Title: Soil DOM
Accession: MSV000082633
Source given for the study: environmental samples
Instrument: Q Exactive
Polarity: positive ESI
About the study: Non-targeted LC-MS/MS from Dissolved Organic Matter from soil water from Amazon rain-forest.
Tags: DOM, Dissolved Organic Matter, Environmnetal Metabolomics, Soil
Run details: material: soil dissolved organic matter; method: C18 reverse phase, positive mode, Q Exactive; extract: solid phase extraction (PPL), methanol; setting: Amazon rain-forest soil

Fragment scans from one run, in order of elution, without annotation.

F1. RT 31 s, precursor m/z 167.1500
Abundant, above 30% of base peak: 84.9594 / 167.1536
Less abundant, 5-30%: 102.9698 / 120.9803 / 143.9962
Low abundance, below 5%: 125.9855

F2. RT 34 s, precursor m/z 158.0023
Abundant, above 30% of base peak: 97.0072 / 106.9915 / 125.0020
Less abundant, 5-30%: 78.9968 / 111.9678

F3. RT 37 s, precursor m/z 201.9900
Abundant, above 30% of base peak: 97.0072 / 120.0230 / 130.0073 / 148.0178
Less abundant, 5-30%: 78.9968
Low abundance, below 5%: 102.0127

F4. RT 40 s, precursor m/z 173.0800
Abundant, above 30% of base peak: 149.9398 / 150.0136 / 173.0777
Less abundant, 5-30%: 90.9029 / 122.0187 / 131.9292 / 132.0030 / 167.9502
Low abundance, below 5%: 99.0028 / 108.9133 / 131.9053

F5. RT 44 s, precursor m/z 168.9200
Abundant, above 30% of base peak: 154.9068 / 168.9224
Less abundant, 5-30%: 113.9632 / 127.9785 / 128.0188 / 131.9737 / 145.9888
Low abundance, below 5%: 90.9474 / 146.0290

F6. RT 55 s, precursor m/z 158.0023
Abundant, above 30% of base peak: 97.0072 / 106.9915 / 125.0020
Less abundant, 5-30%: 78.9969
Low abundance, below 5%: 84.9594

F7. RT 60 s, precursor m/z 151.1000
Abundant, above 30% of base peak: 89.0594
Less abundant, 5-30%: 118.9835 / 127.9886
Low abundance, below 5%: 107.0698 / 128.0188 / 133.0854

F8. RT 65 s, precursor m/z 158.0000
Abundant, above 30% of base peak: 97.0072 / 106.9915 / 125.0020
Less abundant, 5-30%: 78.9969

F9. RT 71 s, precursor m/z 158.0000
Abundant, above 30% of base peak: 97.0072 / 106.9915 / 125.0020
Less abundant, 5-30%: 78.9969

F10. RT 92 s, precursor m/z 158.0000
Abundant, above 30% of base peak: 97.0072 / 106.9915 / 125.0020
Less abundant, 5-30%: 78.9969

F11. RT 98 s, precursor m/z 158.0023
Abundant, above 30% of base peak: 97.0072 / 106.9915 / 125.0020
Less abundant, 5-30%: 78.9969

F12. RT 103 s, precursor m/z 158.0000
Abundant, above 30% of base peak: 97.0073 / 106.9915 / 125.0020
Less abundant, 5-30%: 78.9969

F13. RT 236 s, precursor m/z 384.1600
Abundant, above 30% of base peak: 285.1108 / 303.1208 / 321.1317 / 331.1154 / 349.0900 / 349.1271 / 367.1383
Less abundant, 5-30%: 171.1152 / 175.0742 / 175.1116 / 185.0951 / 203.1055 / 215.1064 / 217.0849 / 219.1010 / 227.1067 / 229.0858 / 241.0861 / 241.1201 / 243.0999 / 257.1165 / 261.1104 / 267.1000 / 271.0970 / 275.1266 / 303.0856 / 303.1541 / 306.1014 / 307.1152 / 313.1407 / 321.0960 / 331.0807 / 331.1535 / 349.1644 / 367.0996 / 384.1656

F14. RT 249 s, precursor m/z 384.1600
Abundant, above 30% of base peak: 303.1212 / 321.1320 / 331.1165 / 349.1268 / 349.1644 / 367.1371
Less abundant, 5-30%: 173.0948 / 175.1108 / 189.0893 / 199.1103 / 203.0695 / 215.1067 / 219.1014 / 229.1197 / 233.0798 / 241.1203 / 243.0997 / 245.1168 / 257.1159 / 261.1104 / 271.0938 / 275.1262 / 285.1105 / 285.1449 / 289.1054 / 303.0900 / 303.1560 / 307.1149 / 313.1414 / 317.0988 / 321.0971 / 321.1670 / 331.1521 / 349.0897 / 367.1009 / 367.1743

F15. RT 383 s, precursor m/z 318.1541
Abundant, above 30% of base peak: 116.0524 / 172.1148 / 318.1545
Less abundant, 5-30%: 260.1125
Low abundance, below 5%: 206.1026

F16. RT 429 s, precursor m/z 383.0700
Abundant, above 30% of base peak: 289.1320 / 383.0740
Less abundant, 5-30%: 303.1480
Low abundance, below 5%: 288.1245

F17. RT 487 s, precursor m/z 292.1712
Abundant, above 30% of base peak: 156.1377
Less abundant, 5-30%: 100.0754 / 292.1719

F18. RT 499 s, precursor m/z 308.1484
Abundant, above 30% of base peak: 116.0523 / 172.1147 / 308.1483
Low abundance, below 5%: 137.0412 / 204.0865

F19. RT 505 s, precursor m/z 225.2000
Abundant, above 30% of base peak: 100.1116
Less abundant, 5-30%: 83.0853 / 143.1172

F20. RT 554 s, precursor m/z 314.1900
Abundant, above 30% of base peak: 210.1198 / 211.1224 / 212.1248 / 239.1166 / 240.1194 / 314.1947
Less abundant, 5-30%: 154.0569 / 209.1162 / 223.1685 / 237.1115 / 238.1151 / 257.1276 / 258.1304 / 265.1786 / 296.1822
Low abundance, below 5%: 101.1382 / 153.0536 / 168.9526

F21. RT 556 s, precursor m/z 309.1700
Abundant, above 30% of base peak: 263.1630 / 291.1576
Less abundant, 5-30%: 207.1009 / 309.1680

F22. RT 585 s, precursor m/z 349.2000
Abundant, above 30% of base peak: 349.1970
Less abundant, 5-30%: 219.1730 / 220.1770 / 305.2068
Low abundance, below 5%: 212.9705

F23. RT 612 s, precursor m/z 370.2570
Abundant, above 30% of base peak: 209.1162 / 223.0739 / 237.1110 / 251.0692 / 269.1368 / 279.1002 / 325.1994
Less abundant, 5-30%: 195.0790 / 293.1726 / 329.1707 / 370.2590
Low abundance, below 5%: 95.0851 / 153.0540 / 181.0484 / 233.0583 / 329.0801 / 335.2936

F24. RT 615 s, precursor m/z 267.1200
Abundant, above 30% of base peak: 98.9837 / 207.1007 / 235.0954
Less abundant, 5-30%: 115.0386 / 179.1059 / 189.0900 / 211.1320
Low abundance, below 5%: 109.0642 / 125.0229 / 143.0332 / 153.0904 / 155.0697 / 267.1223

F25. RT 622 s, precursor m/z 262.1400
Abundant, above 30% of base peak: 116.0522 / 172.1145

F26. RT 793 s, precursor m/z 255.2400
Abundant, above 30% of base peak: 130.1584 / 255.2417
Less abundant, 5-30%: 156.1376
